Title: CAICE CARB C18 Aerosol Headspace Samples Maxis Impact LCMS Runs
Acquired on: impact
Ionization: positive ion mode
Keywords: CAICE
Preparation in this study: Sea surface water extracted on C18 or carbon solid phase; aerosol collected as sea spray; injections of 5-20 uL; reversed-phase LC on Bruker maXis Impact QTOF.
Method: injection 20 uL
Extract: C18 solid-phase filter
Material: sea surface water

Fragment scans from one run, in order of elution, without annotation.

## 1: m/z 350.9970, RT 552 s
104.9922[100%] 106.9474[5%] 111.1210[7%] 124.9998[5%] 129.9888[5%] 156.1766[6%] 184.8892[56%] 184.9740[6%] 185.8865[5%] 186.8992[5%] 186.9972[43%] 188.0045[6%] 188.9983[6%] 208.9582[5%] 263.1307[5%] 319.1412[5%] 333.0987[5%] 349.2007[6%]

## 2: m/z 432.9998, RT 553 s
104.9921[77%] 105.0117[12%] 184.8900[35%] 184.9748[9%] 185.8852[16%] 186.9980[100%] 187.0282[13%] 188.9190[10%] 225.8792[9%] 247.9004[8%] 267.8917[9%] 269.0041[18%] 276.0461[8%] 340.7711[9%] 371.0919[8%] 430.3095[8%] 431.1737[13%] 431.3207[12%]

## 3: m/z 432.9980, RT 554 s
64.0698[6%] 104.9923[100%] 105.9941[7%] 146.0720[6%] 148.0083[9%] 164.9236[8%] 172.9801[6%] 184.8939[29%] 185.8834[6%] 186.9958[65%] 266.8956[11%] 268.9977[27%] 269.8664[6%] 307.8955[7%] 309.3313[7%] 311.2999[8%] 349.1769[7%] 391.1329[10%]

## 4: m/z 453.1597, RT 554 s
102.0968[11%] 104.9863[10%] 128.9546[10%] 184.8971[8%] 184.9820[10%] 186.9997[8%] 200.0718[8%] 244.9349[9%] 308.1747[12%] 322.1602[9%] 323.2573[14%] 370.6514[8%] 371.1669[100%] 372.1642[21%] 373.1610[18%] 373.1901[8%] 390.1832[8%] 451.2857[9%]

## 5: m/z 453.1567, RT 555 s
155.0702[10%] 184.8901[12%] 186.9916[11%] 295.9377[9%] 315.1255[11%] 351.0449[10%] 368.3504[8%] 369.1332[10%] 369.3055[12%] 369.3701[10%] 371.1616[100%] 372.1711[20%] 372.3494[9%] 373.1647[16%] 393.2004[10%] 397.3159[9%] 416.1352[8%] 450.2527[11%]

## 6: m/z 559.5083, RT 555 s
111.1168[14%] 132.9919[14%] 133.0866[24%] 144.0744[16%] 153.1841[14%] 156.9928[19%] 159.1027[15%] 166.0881[14%] 186.9943[22%] 187.0161[13%] 205.1070[13%] 228.9829[27%] 266.8951[22%] 291.8844[15%] 348.8984[13%] 372.1691[16%] 463.1970[13%] 559.5118[100%]

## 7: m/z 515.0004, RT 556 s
104.9913[55%] 107.0503[9%] 124.0766[9%] 128.9557[10%] 131.0862[8%] 154.0912[8%] 177.1124[8%] 179.1092[8%] 184.8882[60%] 185.8893[11%] 186.9971[100%] 187.9998[13%] 201.8649[12%] 266.8945[28%] 269.0028[40%] 269.9978[10%] 348.8965[8%] 358.2688[8%]

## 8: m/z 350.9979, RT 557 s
71.9469[7%] 73.9375[7%] 75.0463[8%] 104.9909[100%] 105.9933[7%] 184.8905[25%] 184.9849[7%] 185.8893[27%] 186.8927[9%] 186.9975[59%] 188.0046[7%] 198.9653[8%] 200.8660[9%] 213.0166[7%] 263.1922[6%] 266.8859[6%] 269.0046[16%] 331.1167[5%]

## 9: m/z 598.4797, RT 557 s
104.9920[48%] 164.9293[10%] 177.1241[13%] 184.8899[23%] 186.9962[100%] 228.9862[22%] 267.8809[10%] 269.0022[56%] 293.9982[10%] 308.8876[12%] 310.3132[14%] 350.9258[13%] 351.0488[10%] 357.2383[10%] 371.1653[10%] 436.2407[11%] 453.1649[11%] 562.3947[10%]

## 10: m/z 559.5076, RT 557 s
104.9925[34%] 133.0920[54%] 166.0933[32%] 172.9855[32%] 184.8837[32%] 208.0338[32%] 225.2582[29%] 228.9808[100%] 229.0855[29%] 266.8838[29%] 267.0033[40%] 286.9994[30%] 333.1933[32%] 357.0663[58%] 371.1764[54%] 391.2437[31%] 459.8779[29%] 483.7926[34%]

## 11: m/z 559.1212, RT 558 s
104.9924[29%] 203.1354[28%] 223.0641[40%] 224.0662[45%] 225.0625[86%] 226.0438[32%] 227.0459[47%] 228.9868[100%] 267.0038[36%] 269.0056[30%] 281.0445[49%] 283.0518[68%] 300.0638[32%] 355.0700[47%] 356.0705[53%] 357.0725[48%] 358.0705[37%] 371.1577[39%]

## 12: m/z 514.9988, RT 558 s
48.9295[8%] 104.9914[41%] 105.9942[8%] 129.9820[8%] 155.0999[11%] 184.8916[35%] 185.0010[8%] 186.9962[100%] 187.9989[9%] 224.8702[8%] 226.8666[8%] 228.9771[8%] 266.8956[21%] 267.1815[9%] 269.0011[63%] 288.8450[9%] 371.1685[9%] 513.3154[8%]

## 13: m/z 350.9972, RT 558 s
62.9194[8%] 104.9907[100%] 120.9861[8%] 184.8898[35%] 184.9686[7%] 184.9902[6%] 186.8992[9%] 186.9950[32%] 187.9973[17%] 225.8848[6%] 246.0847[7%] 266.9057[10%] 268.9962[18%] 314.9420[10%] 321.3511[8%] 326.0414[7%] 338.0163[8%] 348.1411[7%]

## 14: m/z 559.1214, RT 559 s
149.0439[32%] 209.0207[40%] 210.0305[25%] 223.0606[90%] 224.0649[41%] 225.0458[36%] 226.0506[38%] 227.0426[36%] 228.9839[60%] 268.9998[40%] 282.0539[29%] 283.0517[39%] 285.0094[52%] 286.0078[30%] 301.0606[100%] 357.0669[56%] 358.0737[62%] 518.8537[24%]

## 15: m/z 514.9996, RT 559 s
81.0663[21%] 102.0626[21%] 104.9913[90%] 133.0846[24%] 184.8884[44%] 186.9980[100%] 188.0022[20%] 219.1813[23%] 221.1346[32%] 269.0009[62%] 301.2140[20%] 306.2579[23%] 322.2392[24%] 327.2093[21%] 327.3388[21%] 371.1521[21%] 419.2319[22%] 513.3423[24%]

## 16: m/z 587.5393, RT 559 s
159.0676[10%] 184.8847[10%] 186.9943[9%] 200.8662[9%] 282.2844[9%] 358.0729[10%] 367.7629[9%] 372.1768[10%] 401.2974[10%] 413.8666[9%] 424.9186[10%] 424.9678[10%] 525.4423[9%] 525.9073[9%] 528.3544[10%] 569.4428[11%] 584.3668[10%] 587.5461[100%]

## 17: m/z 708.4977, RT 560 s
186.9966[10%] 383.1560[19%] 439.1980[31%] 441.2050[12%] 495.2655[79%] 496.2673[42%] 497.2752[12%] 551.3320[96%] 552.3356[34%] 552.4011[11%] 607.3867[89%] 607.4659[12%] 608.3893[53%] 609.3954[20%] 663.4548[100%] 664.4527[53%] 665.4601[14%] 708.5078[12%]

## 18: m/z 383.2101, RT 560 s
95.0957[9%] 97.0194[7%] 98.8635[8%] 104.9933[10%] 117.0657[12%] 131.0632[12%] 136.9932[9%] 184.9061[8%] 222.9803[10%] 234.1237[7%] 249.0347[7%] 277.0907[8%] 282.2986[8%] 297.1872[13%] 301.2120[100%] 302.2206[24%] 304.0298[7%] 361.1834[7%]

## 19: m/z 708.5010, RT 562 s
228.9850[14%] 439.2100[16%] 465.2233[11%] 495.2661[100%] 495.3415[10%] 496.2652[40%] 497.2604[12%] 497.2978[13%] 533.0818[9%] 551.3291[91%] 552.3352[29%] 607.3912[89%] 608.3953[41%] 609.3994[14%] 663.4537[74%] 664.4559[27%] 665.4481[16%] 666.4586[9%]

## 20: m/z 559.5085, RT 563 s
177.1107[12%] 181.0570[13%] 184.8915[27%] 186.9997[13%] 228.9827[12%] 266.8922[16%] 269.0177[16%] 271.1484[13%] 272.3023[13%] 282.2796[22%] 290.8557[12%] 369.1598[13%] 442.9657[14%] 469.4231[13%] 473.3417[20%] 474.3475[15%] 557.5108[13%] 559.5159[100%]

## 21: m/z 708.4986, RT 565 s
186.9944[12%] 214.9739[10%] 228.9854[19%] 269.0059[15%] 324.0088[9%] 378.9855[10%] 439.2070[14%] 495.2679[84%] 496.2719[37%] 497.2666[16%] 497.2982[13%] 551.3318[100%] 552.3364[32%] 553.3420[11%] 607.3913[90%] 608.3932[54%] 663.4550[75%] 664.4573[60%]

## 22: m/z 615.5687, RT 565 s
104.9925[42%] 186.9942[100%] 227.2083[54%] 228.9761[47%] 266.8892[88%] 286.0099[54%] 291.8845[43%] 295.0526[39%] 312.3115[38%] 344.8987[38%] 364.8783[39%] 368.0111[41%] 371.1764[44%] 429.1349[39%] 431.8828[45%] 453.1674[41%] 569.5855[39%] 613.3596[45%]

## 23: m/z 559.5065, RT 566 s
104.9955[43%] 117.0873[45%] 129.9978[40%] 184.8913[70%] 227.0433[43%] 228.9797[71%] 253.9735[41%] 266.9020[62%] 281.2942[45%] 296.8689[47%] 339.1614[42%] 371.1633[78%] 395.0123[41%] 432.1718[42%] 475.2012[41%] 524.2896[42%] 545.5038[43%] 557.4962[100%]

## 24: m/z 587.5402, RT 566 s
122.0404[10%] 180.1004[10%] 182.9753[9%] 186.9937[9%] 212.0568[9%] 214.9712[8%] 276.1353[9%] 284.9714[10%] 294.8987[8%] 310.3079[9%] 325.3020[8%] 347.0770[9%] 371.1944[9%] 421.1721[8%] 529.8683[9%] 585.3154[9%] 585.5208[11%] 587.5438[100%]

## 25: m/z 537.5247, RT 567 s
104.9901[12%] 128.9519[12%] 129.9865[9%] 171.1412[10%] 211.1254[9%] 211.9919[10%] 228.9815[13%] 258.7301[9%] 280.2701[16%] 281.2963[14%] 282.2806[100%] 283.0277[11%] 283.2849[24%] 293.9910[20%] 299.3076[12%] 341.2924[9%] 371.1606[16%] 372.1642[19%]

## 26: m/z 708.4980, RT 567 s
129.9796[8%] 129.9955[13%] 184.8930[11%] 228.9827[25%] 439.2043[19%] 495.2673[61%] 496.2700[25%] 551.3298[100%] 552.3326[36%] 553.3404[27%] 607.3912[99%] 608.3920[44%] 608.5863[11%] 609.4023[21%] 663.4508[91%] 664.4572[35%] 665.4576[15%] 670.4570[11%]

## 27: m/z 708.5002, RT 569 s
184.8856[12%] 186.9927[10%] 228.9884[23%] 293.9999[11%] 383.1546[18%] 439.2027[30%] 440.2095[11%] 495.2648[100%] 496.2709[21%] 551.3276[83%] 551.4278[13%] 552.3328[40%] 553.3456[12%] 607.3939[84%] 608.3924[29%] 609.3982[13%] 663.4525[69%] 664.4581[42%]

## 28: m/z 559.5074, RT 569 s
164.9267[42%] 183.1287[33%] 184.8889[100%] 225.0612[34%] 228.9857[98%] 266.8938[86%] 269.0081[33%] 281.0474[33%] 289.0241[29%] 291.8675[38%] 301.2121[35%] 308.2936[29%] 349.9095[34%] 371.1678[51%] 416.8739[30%] 519.3069[31%] 557.3506[38%] 557.5055[52%]

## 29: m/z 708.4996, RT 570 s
128.9524[6%] 228.9914[9%] 329.9993[7%] 344.7988[6%] 363.3489[6%] 439.2107[20%] 440.2094[8%] 495.2674[83%] 496.2678[24%] 551.3292[100%] 552.3320[46%] 607.3928[69%] 608.3963[45%] 609.3972[15%] 652.3589[9%] 663.4542[69%] 664.4566[38%] 665.4597[14%]

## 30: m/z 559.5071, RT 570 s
129.9910[34%] 135.0037[27%] 148.9558[28%] 164.9522[35%] 177.1175[32%] 184.8977[26%] 186.9983[32%] 209.0272[27%] 228.9812[100%] 246.9620[33%] 247.8941[32%] 263.1726[34%] 281.0687[32%] 327.8535[31%] 371.1673[30%] 373.1556[30%] 395.1547[28%] 557.3880[30%]

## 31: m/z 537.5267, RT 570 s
128.9527[9%] 129.9913[9%] 130.9359[9%] 185.8919[7%] 186.9964[18%] 211.9945[11%] 250.0088[8%] 257.0919[7%] 266.8913[19%] 280.2703[8%] 281.2992[11%] 282.2823[100%] 283.2832[21%] 299.3083[39%] 300.3105[14%] 372.1439[7%] 372.8945[7%] 387.1476[8%]

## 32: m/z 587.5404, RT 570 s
105.9932[79%] 131.0793[95%] 158.9673[82%] 174.1460[82%] 184.8925[82%] 189.0530[73%] 204.9419[91%] 254.9799[80%] 268.9903[87%] 284.2938[93%] 299.0038[86%] 299.3168[80%] 301.3134[89%] 347.7850[80%] 357.1553[80%] 425.2466[75%] 519.2546[93%] 585.5657[100%]

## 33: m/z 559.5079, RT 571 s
184.8929[100%] 185.8864[68%] 201.0490[84%] 225.8970[79%] 228.9826[100%] 233.0875[79%] 268.9981[65%] 276.1814[65%] 291.8842[65%] 293.9977[69%] 347.7959[73%] 349.8944[66%] 367.0995[79%] 371.1824[69%] 380.4275[71%] 475.7517[76%] 557.5061[69%] 557.9841[77%]

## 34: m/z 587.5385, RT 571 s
128.9546[8%] 146.9987[7%] 177.1053[9%] 198.8810[7%] 204.1000[8%] 213.0657[8%] 258.8963[8%] 283.2831[13%] 284.2774[12%] 299.3167[9%] 300.3156[8%] 382.3848[9%] 504.1922[8%] 510.3553[8%] 544.4313[7%] 585.3393[7%] 585.4000[10%] 587.5468[100%]

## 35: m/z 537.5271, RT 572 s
104.9884[8%] 147.1098[7%] 184.8937[7%] 186.9926[7%] 228.9831[8%] 252.2020[9%] 280.2630[7%] 281.2227[8%] 281.2968[27%] 282.2811[100%] 283.2821[27%] 284.2752[11%] 293.9930[11%] 299.3083[20%] 300.3065[9%] 356.0739[7%] 358.9841[9%] 394.8583[9%]

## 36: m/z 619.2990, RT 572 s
129.9956[60%] 187.0025[100%] 224.8911[45%] 229.1426[52%] 269.0024[73%] 269.9711[48%] 278.9612[51%] 295.3223[54%] 373.9013[47%] 388.1303[47%] 388.7966[46%] 408.8616[51%] 497.7705[46%] 500.3543[50%] 539.9929[48%] 615.6074[46%] 616.5833[93%] 617.5814[51%]

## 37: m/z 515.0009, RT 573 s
104.9914[48%] 144.0793[13%] 159.0827[9%] 177.8180[10%] 184.8922[24%] 184.9902[8%] 186.9954[100%] 205.0159[9%] 213.1064[9%] 235.1749[10%] 267.9980[10%] 269.0007[41%] 281.2109[9%] 348.8849[9%] 429.3489[10%] 433.3798[10%] 435.2779[9%] 513.4064[8%]

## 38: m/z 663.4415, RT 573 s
129.9865[12%] 151.0894[13%] 219.0253[12%] 266.9767[11%] 269.0031[20%] 327.3423[13%] 381.3101[12%] 440.2148[17%] 454.3039[14%] 495.2655[26%] 496.2521[17%] 503.4202[12%] 551.3186[18%] 551.3630[19%] 553.3390[13%] 607.3946[16%] 622.0266[14%] 661.4884[100%]

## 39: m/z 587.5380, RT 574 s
184.8933[56%] 224.0598[49%] 227.2081[52%] 272.8801[47%] 281.2956[50%] 282.2722[60%] 282.2993[61%] 283.2862[65%] 283.3104[46%] 284.3064[57%] 284.8170[48%] 288.3550[48%] 300.3144[100%] 301.3124[45%] 403.1598[48%] 425.1481[46%] 463.3980[46%] 543.1424[45%]

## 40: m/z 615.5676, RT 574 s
104.9944[62%] 134.0903[74%] 158.9698[63%] 177.1133[74%] 179.9697[55%] 184.8883[60%] 186.9975[71%] 192.1056[72%] 209.0760[56%] 256.2380[56%] 257.1779[55%] 347.7812[62%] 395.1743[100%] 412.9326[63%] 416.8655[56%] 597.3849[54%] 613.4478[97%] 613.5558[73%]

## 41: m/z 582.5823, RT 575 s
103.9962[2%] 186.9899[4%] 256.0149[3%] 257.0404[2%] 268.9973[6%] 269.2294[2%] 281.2956[23%] 282.2800[100%] 283.0464[3%] 283.2848[20%] 299.3080[36%] 300.3096[16%] 310.3094[4%] 384.1985[2%] 535.5173[4%] 537.5353[11%] 538.5395[13%] 539.5477[4%]

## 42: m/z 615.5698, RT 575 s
111.1147[44%] 133.0857[100%] 134.0978[46%] 177.1191[52%] 184.8909[45%] 239.1599[46%] 268.9994[54%] 284.2732[48%] 286.9280[43%] 309.9257[49%] 369.0524[44%] 371.1693[78%] 373.8814[56%] 494.0715[46%] 511.3071[48%] 545.1455[44%] 557.4622[49%] 567.4317[45%]

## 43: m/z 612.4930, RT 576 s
104.9884[30%] 133.0886[41%] 177.1103[26%] 228.9874[25%] 269.2886[23%] 281.0475[23%] 282.2830[64%] 283.2806[40%] 299.3047[35%] 308.8839[24%] 310.3120[100%] 311.3116[38%] 327.3364[29%] 328.3329[39%] 329.3434[21%] 565.5701[49%] 566.5645[28%] 595.4850[28%]

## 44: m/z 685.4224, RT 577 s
228.9742[68%] 266.8972[70%] 268.9937[100%] 334.9343[68%] 346.7737[73%] 348.8987[76%] 371.1497[73%] 385.1824[76%] 400.9951[70%] 426.1250[81%] 434.9879[75%] 498.2896[86%] 530.0566[73%] 552.3344[94%] 559.1411[78%] 594.6671[79%] 608.6264[76%] 643.0729[75%]

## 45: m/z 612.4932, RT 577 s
177.1162[19%] 235.2209[19%] 266.8972[21%] 268.8681[18%] 268.9986[19%] 281.2953[19%] 282.2776[100%] 283.2861[37%] 292.8979[19%] 299.3039[17%] 310.3127[46%] 311.3179[27%] 327.3418[32%] 343.1395[16%] 565.5674[24%] 566.5858[22%] 595.4820[18%] 595.5160[17%]

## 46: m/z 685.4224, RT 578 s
133.0888[61%] 184.8872[54%] 291.8841[57%] 327.2018[58%] 361.0060[52%] 371.1644[52%] 372.1726[51%] 437.1214[58%] 496.2677[77%] 551.3337[52%] 552.3254[96%] 553.3393[70%] 603.0651[58%] 609.4372[100%] 610.3779[54%] 624.9170[57%] 645.3733[52%] 665.4554[80%]

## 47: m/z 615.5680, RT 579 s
123.0420[39%] 185.8917[36%] 229.1183[38%] 244.9472[46%] 266.8920[59%] 267.8740[37%] 268.9948[100%] 283.2789[39%] 292.9110[53%] 329.3383[37%] 373.8805[36%] 385.1739[39%] 460.8372[41%] 506.3823[42%] 533.0081[38%] 570.8715[48%] 596.4841[42%] 613.5380[48%]

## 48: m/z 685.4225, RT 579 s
184.8905[68%] 226.8996[47%] 254.9810[50%] 268.9980[45%] 371.1610[56%] 442.1962[46%] 454.8850[45%] 496.2686[91%] 517.2878[48%] 519.2660[84%] 552.3430[100%] 553.3365[64%] 605.4316[57%] 608.4067[44%] 609.4011[58%] 609.4750[53%] 665.4636[56%] 669.4127[50%]

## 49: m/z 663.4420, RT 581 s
104.9891[32%] 130.9907[19%] 172.9813[24%] 186.9941[37%] 199.1674[18%] 250.0122[19%] 254.9867[33%] 268.9978[29%] 394.9693[19%] 439.1979[30%] 495.2646[100%] 495.8956[21%] 496.2655[36%] 551.3292[44%] 575.3618[21%] 607.3916[66%] 608.3901[20%] 612.9217[20%]

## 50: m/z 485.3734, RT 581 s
159.0904[80%] 172.1132[64%] 186.9978[73%] 211.0794[74%] 227.2024[81%] 242.1701[61%] 266.9608[64%] 276.0200[69%] 284.8409[60%] 301.2330[87%] 307.7180[69%] 346.7959[70%] 366.8833[66%] 406.3354[73%] 416.9107[64%] 421.8871[61%] 443.2635[69%] 483.4648[100%]

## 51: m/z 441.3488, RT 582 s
129.9887[48%] 135.1169[52%] 161.1358[60%] 175.0419[40%] 184.8933[100%] 186.8882[54%] 186.9915[55%] 193.1322[51%] 209.0875[46%] 235.9958[47%] 245.1807[47%] 279.0142[36%] 310.3148[53%] 352.6747[46%] 371.2220[37%] 383.0773[55%] 385.1843[41%] 439.2653[41%]

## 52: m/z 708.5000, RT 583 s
383.1433[6%] 439.2048[20%] 440.2069[5%] 495.2675[85%] 496.2690[34%] 497.2730[7%] 551.3292[100%] 552.3322[44%] 553.3377[4%] 554.3351[3%] 607.3916[83%] 608.3958[40%] 609.3953[7%] 610.4115[3%] 663.4543[81%] 664.4583[32%] 665.4574[13%] 708.5021[3%]

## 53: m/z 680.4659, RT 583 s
187.0023[6%] 268.9996[6%] 383.1411[5%] 433.0000[6%] 439.2022[24%] 440.2049[12%] 495.2657[86%] 496.2701[39%] 497.2733[10%] 551.3287[100%] 552.3333[40%] 553.3375[11%] 607.3917[83%] 608.3926[40%] 609.3967[7%] 663.4518[65%] 664.4588[32%] 665.4588[10%]

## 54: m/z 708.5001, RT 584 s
383.1404[4%] 439.2036[24%] 440.2061[7%] 495.2670[100%] 496.2709[38%] 497.2713[8%] 551.3289[98%] 552.3317[37%] 553.3369[9%] 554.3324[3%] 607.3906[88%] 608.3950[35%] 609.3979[9%] 663.4543[77%] 664.4570[41%] 665.4639[8%] 666.4778[4%] 708.5101[2%]

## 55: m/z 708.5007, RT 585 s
363.1719[2%] 439.2059[22%] 440.2070[7%] 495.2670[94%] 496.2708[34%] 497.2724[6%] 551.3296[100%] 552.3326[31%] 553.3324[9%] 607.3936[89%] 608.3938[37%] 608.4752[2%] 609.3965[10%] 663.4543[75%] 663.5653[2%] 664.4598[39%] 665.4634[8%] 708.4949[2%]

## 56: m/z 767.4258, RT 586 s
101.9602[9%] 102.1279[10%] 106.9515[10%] 191.1257[10%] 221.1398[10%] 253.9704[14%] 266.8533[11%] 268.9983[12%] 296.0917[11%] 467.1942[10%] 554.3921[12%] 624.3857[11%] 685.4373[100%] 686.4385[79%] 687.4414[26%] 730.4659[11%] 731.4883[10%] 765.5341[10%]

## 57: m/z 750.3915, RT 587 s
129.9865[10%] 184.8879[9%] 284.8340[9%] 455.2881[9%] 476.8570[8%] 552.4323[9%] 559.5076[8%] 685.0354[9%] 693.3558[10%] 708.2554[9%] 708.4586[9%] 709.3795[100%] 710.3830[57%] 710.4578[12%] 711.3837[64%] 712.3881[19%] 713.3652[10%] 730.5640[9%]

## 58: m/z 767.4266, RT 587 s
102.1241[12%] 181.0706[8%] 269.0077[8%] 291.2360[9%] 378.1855[10%] 383.1827[8%] 407.8009[8%] 414.7856[8%] 418.0359[9%] 496.4756[9%] 597.1910[8%] 683.0019[8%] 685.4351[100%] 686.4435[52%] 686.5385[8%] 687.4530[25%] 688.4289[10%] 765.5574[9%]

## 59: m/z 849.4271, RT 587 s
104.9904[16%] 184.1096[14%] 184.8821[12%] 186.9890[13%] 188.1491[21%] 189.1443[18%] 273.1958[17%] 309.2231[12%] 452.8009[13%] 452.9320[14%] 684.2653[12%] 684.7908[13%] 685.4271[100%] 685.5384[18%] 686.4374[44%] 686.4987[26%] 687.4402[18%] 708.4659[13%]

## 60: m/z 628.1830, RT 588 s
149.0452[9%] 223.0657[41%] 224.0671[8%] 225.0444[25%] 267.0010[20%] 281.0521[21%] 282.0518[18%] 285.0110[38%] 286.0086[10%] 299.0640[29%] 300.0683[15%] 355.0710[100%] 356.0728[26%] 357.0682[22%] 359.0333[12%] 371.1035[12%] 373.0972[13%] 429.0850[8%]

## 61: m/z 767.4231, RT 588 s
108.0816[12%] 172.9803[5%] 173.1559[6%] 229.1156[5%] 263.8281[5%] 314.9774[6%] 346.7919[7%] 386.2367[6%] 547.0939[5%] 547.6801[6%] 631.8167[5%] 683.9968[6%] 684.4423[6%] 685.4358[100%] 686.4360[33%] 687.4484[7%] 687.5526[5%] 765.5218[6%]

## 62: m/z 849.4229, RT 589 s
184.1745[8%] 188.0023[8%] 188.1438[22%] 246.9561[8%] 269.9583[7%] 290.2089[7%] 371.1115[8%] 388.7931[9%] 480.8756[8%] 631.8621[9%] 669.3567[8%] 685.4400[100%] 685.5565[9%] 686.4394[66%] 686.5221[8%] 687.4999[11%] 688.4300[10%] 689.1329[7%]

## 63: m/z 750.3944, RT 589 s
155.0976[16%] 177.1083[14%] 184.8912[29%] 256.2575[13%] 268.9986[17%] 285.2102[16%] 311.1285[13%] 367.8282[13%] 454.1859[13%] 559.5316[17%] 685.4406[26%] 686.4435[16%] 686.5357[21%] 690.1826[15%] 709.3845[100%] 710.3833[88%] 711.3832[84%] 712.3879[44%]

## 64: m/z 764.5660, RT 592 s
102.1289[20%] 104.1323[5%] 187.0079[5%] 206.1936[4%] 224.0599[4%] 291.2291[4%] 372.1768[4%] 373.0712[5%] 509.2238[4%] 572.3269[4%] 647.2849[4%] 655.4711[4%] 660.9247[5%] 684.1819[4%] 685.4346[100%] 686.4297[46%] 687.4391[11%] 690.5005[4%]

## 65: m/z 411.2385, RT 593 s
165.1285[6%] 184.8874[11%] 201.1253[6%] 268.9983[10%] 281.1976[13%] 294.1889[10%] 302.9955[9%] 329.2433[100%] 330.2505[7%] 331.2555[13%] 347.2587[8%] 363.2125[9%] 372.1730[7%] 374.2590[6%] 409.2115[6%]

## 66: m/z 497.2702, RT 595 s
172.9827[13%] 177.1159[11%] 184.9035[11%] 199.1671[13%] 247.8939[13%] 307.1178[12%] 336.9967[11%] 385.3261[11%] 387.3742[11%] 417.2430[10%] 422.2622[14%] 441.2181[41%] 441.2520[10%] 442.2229[24%] 459.2122[13%] 481.4591[11%] 495.5892[11%] 497.2749[100%]

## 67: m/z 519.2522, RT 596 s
245.1155[15%] 251.0489[55%] 299.3237[13%] 307.1146[63%] 308.1104[18%] 345.2235[13%] 357.1607[21%] 363.1774[100%] 364.1761[26%] 365.2238[13%] 419.2303[45%] 419.3052[16%] 420.2410[25%] 421.2456[19%] 475.2903[25%] 503.2552[15%] 517.1763[13%] 517.3668[20%]

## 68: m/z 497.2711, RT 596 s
149.1379[26%] 251.0538[21%] 253.0617[20%] 262.1253[19%] 291.1205[22%] 308.1120[25%] 330.2558[20%] 333.0080[24%] 337.0042[19%] 357.1525[19%] 385.1412[23%] 386.1544[28%] 395.0045[19%] 415.2594[19%] 427.2048[19%] 435.4313[21%] 441.2191[100%] 442.2115[39%]

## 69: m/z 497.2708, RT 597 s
104.9884[27%] 123.1216[32%] 185.1580[27%] 186.9992[29%] 208.1772[30%] 249.1607[27%] 252.0519[38%] 327.1231[26%] 364.1796[24%] 365.1813[76%] 385.1545[43%] 413.3087[25%] 413.3572[30%] 441.2180[100%] 442.2339[52%] 443.2092[30%] 457.3270[32%] 481.2503[26%]

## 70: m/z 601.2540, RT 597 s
102.1290[3%] 129.9956[3%] 149.0020[3%] 177.1108[3%] 228.9527[3%] 256.2445[3%] 288.8079[3%] 293.9980[3%] 403.9553[3%] 445.2373[3%] 519.2628[100%] 519.3308[7%] 519.4169[4%] 520.1910[3%] 520.2674[55%] 521.2720[14%] 532.8895[3%] 598.4454[3%]

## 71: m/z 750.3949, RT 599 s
189.1214[5%] 269.0146[6%] 271.9678[6%] 446.3330[6%] 505.3138[6%] 519.2601[8%] 601.2748[7%] 685.4407[28%] 686.4543[8%] 693.3597[7%] 694.3621[6%] 696.3495[9%] 709.3799[100%] 709.4861[6%] 709.5298[5%] 710.3866[26%] 711.3790[64%] 712.3864[38%]

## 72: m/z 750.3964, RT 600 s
165.1666[6%] 175.1392[7%] 184.8832[8%] 254.9821[7%] 269.0013[7%] 519.2598[7%] 568.4747[7%] 570.0071[6%] 607.4338[7%] 685.4293[11%] 686.4384[10%] 709.3149[11%] 709.3757[100%] 709.4994[11%] 710.3882[60%] 711.3793[40%] 712.3829[32%] 712.4484[10%]

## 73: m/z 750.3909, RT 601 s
137.1073[9%] 285.0113[7%] 362.2007[6%] 426.8713[6%] 436.9631[7%] 513.8192[6%] 538.7110[6%] 653.3690[7%] 685.4390[18%] 686.4519[11%] 691.4734[6%] 694.3411[11%] 705.8838[6%] 709.2850[6%] 709.3798[100%] 710.3823[69%] 711.3768[53%] 712.3771[30%]

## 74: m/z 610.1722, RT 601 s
147.0659[27%] 149.0480[25%] 221.0827[22%] 222.0844[20%] 223.0872[18%] 227.2150[27%] 239.0983[30%] 267.0370[18%] 285.0083[21%] 299.0720[22%] 299.2914[22%] 300.0634[27%] 310.3122[19%] 311.3055[36%] 355.0677[100%] 356.0659[34%] 357.0741[22%] 400.9889[20%]
